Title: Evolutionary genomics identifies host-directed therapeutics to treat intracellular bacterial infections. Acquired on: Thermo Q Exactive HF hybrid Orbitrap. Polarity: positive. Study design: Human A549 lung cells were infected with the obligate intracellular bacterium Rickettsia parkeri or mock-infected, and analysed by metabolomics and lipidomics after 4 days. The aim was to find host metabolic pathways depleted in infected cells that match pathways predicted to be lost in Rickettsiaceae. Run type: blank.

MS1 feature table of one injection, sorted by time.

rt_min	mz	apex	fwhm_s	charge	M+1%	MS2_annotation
0.41	231.084	1.8e6	2	-	-
0.41	315.253	8.5e5	4	1	18
0.42	388.254	7.6e6	3	1	16	C16H34O9 [M+NH4]+
0.42	432.280	4.0e6	3	1	18
0.42	337.235	1.8e6	2	1	18
0.42	476.306	1.5e6	3	1	23
0.42	275.110	1.3e6	3	1	11
0.42	349.183	1.2e6	2	-	-
0.42	393.209	9.9e5	2	-	-
0.42	353.157	8.6e5	2	1	20
0.42	520.333	8.2e5	3	1	18
0.42	359.240	7.5e5	2	-	-
0.42	371.227	7.3e5	3	-	-
0.42	482.405	6.3e5	3	1	30	C25H56NO7+
0.42	226.951	6.1e5	2	-	-
0.42	438.379	6.0e5	3	1	35
0.42	319.136	5.8e5	2	-	-
0.42	425.287	5.8e5	2	-	-
0.42	526.431	5.7e5	3	-	-
0.42	273.167	5.0e5	2	-	-
0.42	424.363	4.8e5	3	1	32
0.42	314.181	4.6e5	3	-	-
0.43	344.228	6.4e6	3	1	16	C14H30O8 [M+NH4]+
0.43	239.149	5.1e6	5	1	11	C10H23O6+
0.43	261.131	4.6e6	2	1	10
0.43	283.175	2.9e6	4	1	14	C12H27O7+
0.43	300.202	2.7e6	3	1	12	C12H30NO7+
0.43	305.157	2.0e6	2	-	-
0.43	327.201	1.7e6	3	1	12	C14H30O8 [M+H]+
0.43	275.146	9.7e5	2	-	-
0.43	270.978	8.8e5	2	-	-
0.43	231.120	8.1e5	2	-	-
0.43	403.194	7.4e5	6	-	-
0.43	309.131	7.2e5	2	-	-
0.43	233.079	6.3e5	2	-	-
0.43	256.175	5.9e5	3	-	-
0.43	415.194	5.3e5	3	-	-
0.44	261.112	1.9e6	2	-	-
0.44	295.115	1.2e6	2	1	13
0.44	357.152	9.4e5	4	1	18
0.44	260.115	4.9e5	2	-	-
0.44	240.181	6.5e5	5	-	-
0.46	267.180	1.5e6	3	1	13	C12H27O6+
0.46	368.228	1.4e6	3	1	21
0.46	336.201	1.3e6	3	1	20
0.46	328.233	1.1e6	3	-	-
0.46	253.165	1.1e6	5	-	-	C11H25O6+
0.46	345.152	1.0e6	5	-	-
0.46	341.157	1.0e6	4	-	-
0.46	281.196	1.0e6	3	-	-
0.46	290.160	9.0e5	3	-	-
0.46	342.248	8.0e5	3	-	-
0.46	235.180	7.6e5	3	-	-
0.46	372.259	7.4e5	3	-	-
0.46	386.275	7.1e5	3	-	-
0.46	306.191	7.0e5	4	-	-
0.46	352.197	6.8e5	3	-	-
0.46	314.217	6.2e5	5	-	-
0.46	448.327	6.2e5	3	-	-
0.46	311.206	6.1e5	3	-	-
0.46	332.170	5.9e5	3	-	-
0.46	284.207	5.9e5	5	-	-
0.46	358.243	5.8e5	4	-	-
0.46	304.175	5.5e5	6	-	-
0.46	325.222	5.3e5	3	-	-
0.46	339.141	5.2e5	7	-	-
0.46	223.154	4.8e5	3	-	-
0.46	382.244	4.8e5	4	-	-
0.47	329.157	2.0e6	4	1	12
0.47	318.191	1.7e6	4	1	19
0.47	348.202	1.3e6	9	1	24
0.47	334.186	1.1e6	6	1	17
0.47	350.217	1.1e6	4	1	24
0.47	360.201	1.1e6	4	1	28
0.47	420.224	6.6e5	5	-	-
0.47	364.197	6.3e5	4	-	-
0.47	338.217	6.0e5	4	-	-
0.47	413.178	5.4e5	6	-	-
0.47	324.201	5.4e5	3	-	-
0.47	344.208	5.1e5	5	-	-
0.47	406.208	5.1e5	5	-	-
0.47	394.207	4.8e5	4	-	-
0.47	398.239	4.8e5	3	-	-
0.48	364.233	3.0e6	4	1	16
0.48	362.217	1.7e6	6	-	-
0.48	380.228	1.5e6	5	1	25	C17H34NO8+
0.48	378.212	1.3e6	4	-	-
0.48	390.212	1.2e6	6	-	-
0.48	422.239	1.1e6	5	-	-
0.48	374.217	1.1e6	6	1	20	C18H32NO7+
0.48	332.206	9.3e5	5	1	20
0.48	408.223	8.6e5	5	-	-
0.48	406.280	7.8e5	9	-	-
0.48	410.239	7.7e5	6	-	-
0.48	376.197	7.5e5	4	-	-
0.48	346.186	7.3e5	3	-	-
0.48	396.223	6.1e5	6	-	-
0.48	452.250	6.0e5	5	-	-
0.48	366.249	5.7e5	5	-	-
0.48	366.212	5.3e5	4	-	-
0.48	402.212	5.0e5	6	-	-
0.49	352.233	3.8e6	3	1	20
0.49	251.185	2.5e6	3	1	13
0.49	392.228	2.3e6	6	-	-	C18H34NO8+
0.49	438.270	1.2e6	5	1	19
0.49	426.270	1.2e6	4	1	20
0.49	378.249	7.5e5	6	1	22
0.49	466.265	7.3e5	6	-	-
0.49	454.265	6.9e5	6	-	-
0.49	242.175	6.7e5	3	-	-
0.49	334.222	6.5e5	5	-	-
0.49	464.250	5.4e5	6	-	-
0.49	420.295	5.2e5	5	-	-
0.49	496.312	4.9e5	6	-	-
0.49	376.233	2.0e6	6	-	-	C18H34NO7+
0.49	273.167	1.2e6	3	-	-
0.49	422.275	1.0e6	6	1	24
0.49	446.239	6.8e5	6	1	30
0.49	390.229	6.4e5	3	-	-
0.50	480.317	5.8e5	6	-	-
0.51	378.229	2.1e6	2	1	17
0.51	406.244	1.8e6	6	1	21
0.51	348.238	1.7e6	4	1	22
0.51	404.228	1.3e6	6	-	-
0.51	448.255	1.2e6	6	1	35
0.51	434.239	1.1e6	6	-	-
0.51	346.222	1.1e6	5	1	22
0.51	394.244	1.1e6	8	-	-
0.51	494.296	9.7e5	6	-	-
0.51	410.275	9.3e5	5	-	-
0.51	482.296	8.9e5	6	1	36
0.51	320.207	8.5e5	5	-	-
0.51	480.281	8.5e5	6	-	-
0.51	377.235	8.4e5	4	-	-
0.51	460.255	6.5e5	7	-	-
0.51	430.244	6.0e5	8	-	-
0.51	490.265	6.0e5	7	-	-
0.51	362.253	5.9e5	5	-	-
0.51	350.198	5.4e5	3	-	-
0.51	452.285	5.1e5	6	-	-
0.51	548.307	5.0e5	5	-	-
0.52	309.227	4.9e6	2	1	14	C15H33O6+
0.52	418.244	1.6e6	6	1	22
0.52	392.264	1.5e6	10	1	27	C19H38NO7+
0.52	388.233	1.4e6	6	-	-
0.52	434.275	1.3e6	7	1	30
0.52	450.270	1.3e6	6	1	27
0.52	360.238	1.2e6	6	1	17
0.52	476.286	1.2e6	9	1	29
0.52	416.264	9.9e5	7	1	31
0.52	492.281	9.5e5	6	-	-
0.52	331.209	8.8e5	2	-	-
0.52	326.254	8.4e5	3	-	-
0.52	490.301	8.3e5	9	-	-
0.52	474.270	7.1e5	8	-	-
0.52	520.312	7.1e5	8	1	40
0.52	478.265	6.8e5	6	-	-
0.52	508.312	6.5e5	5	1	23
0.52	476.322	6.5e5	6	-	-
0.52	358.222	6.2e5	6	-	-
0.52	538.323	5.4e5	7	-	-
0.52	387.199	5.4e5	6	-	-
0.52	492.316	5.3e5	9	-	-
0.52	376.269	5.1e5	4	-	-
0.52	386.254	4.9e5	7	-	-
0.52	513.231	4.8e5	3	-	-
0.52	508.276	4.8e5	6	-	-
0.52	510.291	4.8e5	5	-	-
0.52	522.292	4.7e5	6	-	-
0.52	226.180	7.7e6	2	1	15	C13H24NO2+
0.52	420.259	3.1e6	6	1	25
0.52	244.191	3.0e6	2	-	-
0.52	436.254	1.8e6	6	1	28
0.52	402.249	1.5e6	6	1	19
0.52	432.260	1.4e6	7	1	22
0.52	446.275	1.4e6	7	1	27
0.52	448.291	1.4e6	10	1	27
0.52	266.173	1.4e6	2	-	-
0.52	418.280	1.2e6	6	1	22
0.52	397.184	1.2e6	6	1	21
0.52	460.290	1.2e6	8	1	28
0.52	416.228	6.6e5	6	1	25
0.52	536.307	6.3e5	6	1	33
0.52	399.200	6.1e5	7	-	-
0.52	458.275	6.0e5	9	-	-
0.52	402.285	6.0e5	7	-	-
0.52	289.249	6.0e5	2	-	-
0.52	506.296	6.0e5	9	1	38
0.52	504.281	6.0e5	7	1	28
0.52	444.259	6.0e5	8	-	-
0.52	453.210	5.6e5	5	-	-
0.52	344.243	5.4e5	3	-	-
0.52	529.262	5.3e5	4	1	30
0.52	350.254	5.1e5	12	-	-
0.52	439.194	5.0e5	5	-	-
0.52	550.322	4.9e5	7	1	35
0.52	524.307	4.9e5	6	-	-
0.53	404.264	2.9e6	6	1	22	C20H38NO7+
0.53	464.286	1.6e6	7	1	25	C22H42NO9+
0.53	462.270	1.5e6	6	1	26
0.53	478.301	1.3e6	6	1	24
0.53	424.254	1.3e6	6	1	21
0.53	446.311	1.1e6	6	1	26
0.53	401.178	9.0e5	3	-	-
0.53	388.269	8.9e5	8	-	-
0.53	381.189	7.8e5	7	1	25
0.53	430.280	6.5e5	10	1	27
0.53	374.254	6.0e5	7	-	-
0.53	383.205	5.5e5	6	-	-
0.54	390.249	1.6e6	6	1	23	C19H36NO7+
0.54	459.220	9.5e5	4	1	22
0.54	441.210	8.1e5	7	1	27
0.54	504.317	6.8e5	11	1	33
0.54	522.328	6.7e5	8	1	29
0.54	460.327	6.4e5	6	-	-
0.54	455.225	6.4e5	5	-	-
0.54	474.306	6.2e5	12	1	44
0.54	506.333	6.0e5	11	1	29
0.54	488.286	5.7e5	8	-	-
0.54	520.349	5.2e5	7	-	-
0.54	497.236	4.8e5	9	-	-
0.54	462.306	1.0e6	9	1	26
0.54	432.295	8.2e5	10	1	30
0.54	444.296	6.4e5	12	-	-
0.54	517.262	5.0e5	6	-	-
0.54	502.301	5.0e5	10	1	43
0.55	466.302	1.4e6	8	1	27
0.55	384.296	1.2e6	2	-	-
0.55	450.306	9.4e5	7	1	26
0.55	425.215	8.3e5	10	-	-
0.55	499.251	6.5e5	8	1	35
0.55	367.269	6.1e5	2	-	-
0.55	536.344	6.0e5	6	1	34
0.55	393.285	5.4e5	3	-	-
0.55	534.328	5.3e5	9	1	36
0.55	488.303	5.0e5	4	-	-
0.56	408.259	3.3e6	7	1	24	C19H38NO8+
0.56	385.183	1.7e6	6	1	22
0.56	427.231	7.3e5	10	-	-
0.56	464.322	6.4e5	8	-	-
0.56	518.333	6.3e5	10	1	30
0.57	434.311	5.8e5	8	1	28
0.57	273.254	4.9e5	3	-	-
0.58	228.196	4.4e6	4	1	16	C13H26NO2+
0.58	250.178	1.9e6	3	1	13
0.58	390.285	6.0e5	4	-	-
0.58	501.267	5.1e5	7	-	-
0.59	443.226	1.1e6	7	-	-
0.59	368.264	6.0e5	2	-	-
0.59	442.338	7.3e5	2	-	-
0.61	279.093	2.8e6	3	1	21
0.61	366.198	4.8e5	2	-	-
0.62	434.256	6.3e5	4	1	22
0.62	369.189	8.6e5	9	1	20
0.62	406.224	5.7e5	4	-	-
0.64	291.216	2.1e6	2	1	19
0.64	308.243	5.9e5	3	-	-	C15H34NO5+
0.66	343.295	1.3e6	2	1	18
0.67	418.244	1.4e6	3	1	22	C20H36NO8+
0.67	423.199	1.1e6	3	1	26
0.72	366.285	3.4e6	3	1	22	C18H40NO6+
0.72	274.274	1.5e6	3	1	19
0.72	349.258	1.0e6	3	1	14
0.74	230.248	4.9e5	3	1	17
0.77	681.553	5.2e5	3	1	45	C38H73N4O6+
0.77	341.280	1.1e8	3	1	21	C19H37N2O3+
0.77	428.385	1.2e7	3	1	29
0.77	442.400	9.6e6	3	1	28
0.77	363.262	5.3e6	3	1	20
0.77	399.333	1.6e6	3	1	21
0.77	323.269	1.4e6	3	1	23
0.77	385.317	1.4e6	3	1	17
0.77	414.369	7.7e5	3	1	31
0.81	424.327	6.8e5	3	-	-
0.83	230.248	2.6e6	3	1	16
0.84	258.243	4.7e5	2	-	-	C15H32NO2+
0.87	360.311	4.7e5	22	-	-
0.87	545.395	1.1e6	2	1	33
0.97	382.316	4.9e5	11	1	20
1.04	304.300	1.6e6	3	1	23	C21H38N [M]+
1.06	277.237	7.3e5	3	1	16
1.09	422.374	1.1e6	3	1	26
1.16	358.201	6.3e5	3	-	-
1.16	335.125	5.6e5	3	1	22
1.18	313.143	5.0e5	4	-	-
1.20	522.320	5.0e5	6	1	33	C25H49NO8P+
1.20	482.325	5.4e5	2	1	26
1.24	258.279	1.6e6	3	1	17
1.25	486.356	9.0e5	3	1	27
1.25	538.458	8.1e5	3	1	31
1.25	500.372	7.8e5	3	1	27
1.25	444.309	5.3e5	3	1	23
1.26	399.251	3.3e6	3	1	21
1.26	286.274	1.2e6	3	1	19
1.26	383.204	5.5e5	4	1	22
1.27	372.347	5.1e5	4	1	24	C22H46NO3+
1.31	298.347	9.4e5	3	-	-	C20H44N+
1.31	530.288	8.8e5	3	1	33
1.37	426.358	4.6e5	5	1	29	C25H48NO4+
1.40	372.347	8.3e5	3	1	23	C22H46NO3+
1.40	394.330	4.8e5	3	1	26	C22H45NNaO3+
1.50	529.400	3.1e6	3	1	30
1.55	487.353	4.9e5	3	1	29
1.56	332.331	2.0e6	3	1	26	C23H42N [M]+
1.64	529.399	1.1e8	3	1	29
1.64	550.375	6.3e5	3	-	-
1.64	619.369	6.2e5	3	1	35
1.64	551.381	9.3e6	3	1	26
1.64	528.394	7.3e6	3	-	-
1.64	567.355	5.0e5	3	1	41
1.65	636.359	5.6e5	3	1	26
1.68	487.353	6.6e6	3	1	24
1.68	509.335	1.3e6	3	1	27
1.68	531.316	7.8e5	3	1	22
1.73	284.331	1.1e6	3	1	22	C19H42N+
1.74	550.351	1.0e6	3	1	29	C27H53NO8P+
1.81	402.358	5.4e5	3	1	24
1.84	336.326	8.9e5	3	1	25	C22H42NO+
1.84	376.319	7.4e5	3	-	-
1.85	684.446	5.7e5	3	1	36
1.87	326.378	1.6e6	3	1	26
1.92	314.305	2.8e6	3	1	21
1.97	512.416	6.3e5	4	1	26	C26H58NO8+
1.98	468.390	8.3e5	3	1	24	C24H54NO7+
1.99	424.363	8.2e5	4	1	29	C22H50NO6+
2.00	636.424	9.5e5	5	-	-	C32H63NO9P+
2.00	380.337	4.9e5	4	1	21
2.00	336.326	1.5e6	4	-	-	C22H42NO+
2.00	399.395	8.3e5	4	1	28
2.01	376.319	1.4e6	3	1	24
2.12	397.379	5.1e5	4	1	27
2.13	352.321	2.0e6	4	1	23
2.13	374.303	9.6e5	4	1	24
2.13	439.426	5.1e5	4	-	-
2.24	526.432	6.8e5	8	1	31	C27H60NO8+
2.28	482.405	9.6e5	7	1	30	C25H56NO7+
2.29	360.362	6.5e5	3	1	30	C25H46N [M]+
2.30	438.379	9.8e5	8	-	-
2.31	394.353	6.5e5	6	1	23	C21H48NO5+
2.43	420.332	1.1e6	3	1	24
2.44	425.287	5.0e5	4	1	27
2.44	369.384	7.3e5	3	1	25
2.48	385.379	6.9e5	3	1	25
2.53	312.362	5.3e5	3	1	21
2.62	654.332	4.0e6	3	1	37
2.62	738.426	1.2e6	3	1	41
2.63	682.364	1.7e6	3	1	40
2.63	637.306	1.2e6	3	1	33
2.63	724.411	1.2e6	3	1	49
2.66	430.389	5.1e5	3	1	26
2.67	354.337	2.8e6	5	1	24
2.67	376.319	2.0e6	6	1	24
2.67	399.394	1.3e6	6	1	27
2.67	336.326	1.1e6	6	1	22
2.67	441.442	8.9e5	6	1	32
2.67	412.390	8.1e5	6	1	25
2.67	455.457	7.4e5	6	1	30
2.78	328.321	8.5e5	3	1	22
2.80	342.337	6.3e6	3	1	24	C21H44NO2+
2.80	584.473	6.0e5	4	1	37
2.82	540.447	8.6e5	3	1	35
2.84	496.421	1.1e6	3	1	30	C26H58NO7+
2.86	452.395	9.9e5	4	1	27
2.88	408.369	6.6e5	4	1	23
2.89	325.358	6.0e5	3	1	23
2.96	431.384	1.5e7	3	1	27
2.96	408.308	1.0e7	3	1	22
2.96	228.196	7.0e6	3	1	15
2.96	473.431	6.4e6	3	1	33
2.96	487.447	5.7e6	3	1	33
2.96	444.380	4.4e6	3	1	24
2.96	430.364	2.8e6	3	1	25
2.96	417.369	2.6e6	3	1	25
2.96	459.416	2.0e6	3	1	28
2.96	226.180	1.6e6	3	1	14
2.96	424.282	1.5e6	3	1	29
2.96	250.178	1.4e6	3	1	13
2.96	445.400	1.1e6	3	1	22
2.96	244.191	7.8e5	3	1	12
2.96	227.212	7.4e5	3	1	15
2.96	271.227	6.5e5	3	1	24
2.98	478.438	6.6e5	2	1	33
3.04	559.396	4.9e5	3	1	29	C29H55N2O8+
3.04	518.369	9.7e5	2	1	33	C27H52NO8+
3.04	523.325	5.3e5	2	1	30
3.04	546.401	5.2e5	2	1	33
3.09	431.384	9.0e6	3	1	26
3.09	408.308	5.6e6	3	1	26	C22H43NNaO4+
3.09	228.196	4.9e6	2	1	13	C13H26NO2+
3.09	473.431	4.8e6	3	1	32
3.09	487.447	4.4e6	2	1	30
3.09	444.380	3.3e6	3	1	25
3.09	244.191	2.1e6	2	1	15	C13H26NO3+
3.09	417.369	1.8e6	2	1	24
3.09	430.364	1.7e6	3	1	27
3.09	459.416	1.4e6	2	1	30
3.09	250.178	1.3e6	3	1	11
3.09	424.282	9.0e5	2	1	21
3.09	226.180	8.2e5	2	1	21	C13H24NO2+
3.09	271.227	5.5e5	2	-	-
